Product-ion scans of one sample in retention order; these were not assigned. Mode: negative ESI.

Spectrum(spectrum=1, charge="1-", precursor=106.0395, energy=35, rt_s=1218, x=np.array([64.018,65.013,65.997,79.029,106.039]), height=np.array([9,12,1,1,100]))

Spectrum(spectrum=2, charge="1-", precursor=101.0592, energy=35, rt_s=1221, x=np.array([56.994,60.992,95.109,101.059]), height=np.array([6,4,1,100]))

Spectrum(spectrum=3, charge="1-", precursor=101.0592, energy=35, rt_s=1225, x=np.array([57.062,70.815,72.242,91.186,92.555]), height=np.array([95,86,87,100,94]))

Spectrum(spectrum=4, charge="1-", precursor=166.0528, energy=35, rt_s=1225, x=np.array([79.956,80.964,166.053]), height=np.array([38,3,100]))

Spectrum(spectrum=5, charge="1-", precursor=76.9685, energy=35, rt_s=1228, x=np.array([58.970,59.966,59.984,76.968]), height=np.array([2,1,2,100]))

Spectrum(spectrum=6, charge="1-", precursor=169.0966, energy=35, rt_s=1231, x=np.array([50.985,56.053,58.036,71.012,90.952,125.096,150.969,169.097]), height=np.array([4,3,3,8,3,8,5,100]))

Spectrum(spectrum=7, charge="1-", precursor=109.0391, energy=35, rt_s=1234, x=np.array([52.935,57.063,58.028,67.017,68.013,68.075,75.041,83.049,94.030]), height=np.array([10,11,13,21,100,12,12,16,13]))

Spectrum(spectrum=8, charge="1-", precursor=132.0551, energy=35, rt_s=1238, x=np.array([65.013,65.997,67.028,82.039,91.029,106.039,115.002,115.919]), height=np.array([100,22,21,24,100,100,71,60]))

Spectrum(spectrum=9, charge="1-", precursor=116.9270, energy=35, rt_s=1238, x=np.array([60.992,73.028,90.008,99.924,116.927]), height=np.array([1,5,2,22,100]))

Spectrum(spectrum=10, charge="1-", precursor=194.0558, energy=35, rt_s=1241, x=np.array([116.927,154.958,176.894,176.927,176.940,177.902]), height=np.array([13,21,100,11,3,8]))

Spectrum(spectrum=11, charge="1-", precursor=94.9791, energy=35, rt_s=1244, x=np.array([58.970,76.968,94.979]), height=np.array([3,100,48]))

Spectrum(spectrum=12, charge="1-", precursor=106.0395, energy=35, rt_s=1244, x=np.array([64.018,65.013,65.997,76.888,79.029,106.039]), height=np.array([8,15,1,1,1,100]))

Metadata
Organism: Mus musculus
Mass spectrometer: Thermo Q Exactive Orbitrap
Run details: method: HILIC, polarity switching, 13C-glucose tracing; genotype: wild type; material: placenta; chromatography: HILIC; SeQuant ZIC-HILIC (150 x 2.1mm,5um)
Data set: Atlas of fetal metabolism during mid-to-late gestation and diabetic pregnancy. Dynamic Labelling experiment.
